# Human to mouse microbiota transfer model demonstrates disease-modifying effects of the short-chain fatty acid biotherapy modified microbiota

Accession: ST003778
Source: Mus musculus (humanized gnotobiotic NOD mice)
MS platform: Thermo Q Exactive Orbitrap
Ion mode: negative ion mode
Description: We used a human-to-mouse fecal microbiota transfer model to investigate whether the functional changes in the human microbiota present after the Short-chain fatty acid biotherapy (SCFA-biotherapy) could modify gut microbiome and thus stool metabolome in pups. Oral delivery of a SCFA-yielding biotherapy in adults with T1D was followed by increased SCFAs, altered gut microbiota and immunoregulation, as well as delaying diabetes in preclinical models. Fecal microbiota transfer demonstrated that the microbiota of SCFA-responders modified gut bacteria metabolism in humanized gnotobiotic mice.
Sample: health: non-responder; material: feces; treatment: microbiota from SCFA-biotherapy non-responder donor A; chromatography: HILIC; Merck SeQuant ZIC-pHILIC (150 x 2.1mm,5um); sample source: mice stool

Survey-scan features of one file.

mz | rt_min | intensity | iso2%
230.030 | 16.40 | 8.2e5 | -
287.135 | 16.40 | 7.8e5 | -
293.099 | 16.40 | 6.6e5 | -
381.214 | 16.40 | 3.9e5 | -
262.057 | 16.42 | 1.5e6 | -
232.130 | 16.42 | 8.0e5 | -
315.131 | 16.42 | 5.6e5 | -
260.137 | 16.42 | 3.9e5 | -
324.130 | 16.42 | 2.9e5 | -
247.031 | 16.42 | 2.6e5 | -
90.971 | 16.45 | 1.4e6 | -
352.088 | 16.45 | 3.5e5 | -
298.081 | 16.46 | 6.4e5 | -
323.146 | 16.46 | 4.7e5 | -
168.030 | 16.46 | 3.2e5 | -
178.072 | 16.48 | 2.1e6 | -
260.034 | 16.48 | 1.3e6 | -
276.072 | 16.48 | 1.1e6 | -
322.078 | 16.48 | 5.5e5 | -
328.087 | 16.48 | 2.4e5 | -
421.099 | 16.51 | 3.8e5 | -
271.104 | 16.51 | 2.3e5 | -
327.083 | 16.52 | 1.4e6 | -
274.141 | 16.52 | 1.1e6 | -
295.130 | 16.52 | 1.0e6 | -
261.145 | 16.52 | 7.3e5 | -
216.028 | 16.52 | 2.9e5 | -
90.971 | 16.54 | 1.4e6 | -
182.931 | 16.54 | 1.3e6 | -
367.198 | 16.54 | 4.5e5 | -
203.067 | 16.54 | 3.8e5 | -
175.025 | 16.55 | 1.9e6 | -
138.941 | 16.55 | 1.2e6 | -
276.853 | 16.55 | 4.5e5 | -
290.087 | 16.55 | 2.6e5 | -
95.980 | 16.57 | 2.3e5 | -
172.917 | 16.58 | 1.8e6 | -
251.140 | 16.58 | 4.5e5 | -
260.906 | 16.60 | 1.4e6 | -
274.105 | 16.60 | 6.0e5 | -
200.903 | 16.60 | 5.5e5 | -
358.799 | 16.60 | 2.7e5 | -
289.095 | 16.60 | 2.3e5 | -
202.120 | 16.62 | 1.0e6 | -
187.025 | 16.62 | 4.6e5 | -
161.009 | 16.62 | 2.8e5 | -
338.816 | 16.62 | 2.5e5 | -
220.887 | 16.63 | 2.2e6 | -
200.942 | 16.63 | 6.8e5 | -
469.203 | 16.63 | 3.2e5 | -
320.844 | 16.65 | 3.8e5 | -
436.773 | 16.65 | 3.2e5 | -
353.072 | 16.66 | 2.1e6 | -
243.051 | 16.66 | 3.7e5 | -
308.081 | 16.66 | 2.8e5 | -
374.773 | 16.66 | 2.6e5 | -
238.859 | 16.68 | 9.1e5 | -
163.025 | 16.68 | 2.4e5 | -
299.099 | 16.69 | 2.6e5 | -
216.916 | 16.71 | 1.0e6 | -
156.939 | 16.71 | 5.8e5 | -
116.951 | 16.71 | 2.3e5 | -
115.004 | 16.72 | 1.6e6 | -
162.947 | 16.72 | 1.2e6 | -
280.013 | 16.72 | 4.4e5 | -
177.931 | 16.72 | 3.5e5 | -
260.042 | 16.72 | 3.1e5 | -
282.888 | 16.72 | 2.4e5 | -
254.861 | 16.74 | 5.7e5 | -
222.885 | 16.74 | 3.9e5 | -
292.827 | 16.74 | 3.7e5 | -
398.817 | 16.74 | 3.6e5 | -
285.086 | 16.74 | 3.2e5 | -
119.002 | 16.74 | 2.5e5 | -
336.818 | 16.75 | 7.3e5 | -
298.862 | 16.75 | 7.3e5 | -
227.020 | 16.75 | 3.7e5 | -
273.062 | 16.77 | 8.3e5 | -
141.974 | 16.77 | 5.1e5 | -
229.046 | 16.77 | 4.3e5 | -
394.184 | 16.77 | 3.1e5 | -
97.984 | 16.77 | 2.9e5 | -
154.915 | 16.78 | 1.8e6 | -
247.130 | 16.78 | 1.6e6 | -
389.159 | 16.78 | 6.4e5 | -
525.144 | 16.78 | 3.0e5 | -
156.913 | 16.78 | 3.0e5 | -
193.035 | 16.80 | 1.5e6 | -
351.039 | 16.80 | 4.3e5 | -
156.952 | 16.80 | 2.8e5 | -
678.499 | 16.80 | 2.2e5 | -
262.904 | 16.80 | 2.2e5 | -
541.117 | 16.81 | 1.4e6 | -
451.329 | 16.81 | 1.2e6 | -
425.130 | 16.81 | 4.0e5 | -
739.497 | 16.81 | 3.6e5 | -
311.043 | 16.81 | 2.2e5 | -
90.971 | 16.83 | 1.4e6 | -
255.075 | 16.83 | 1.3e6 | -
230.126 | 16.83 | 6.3e5 | -
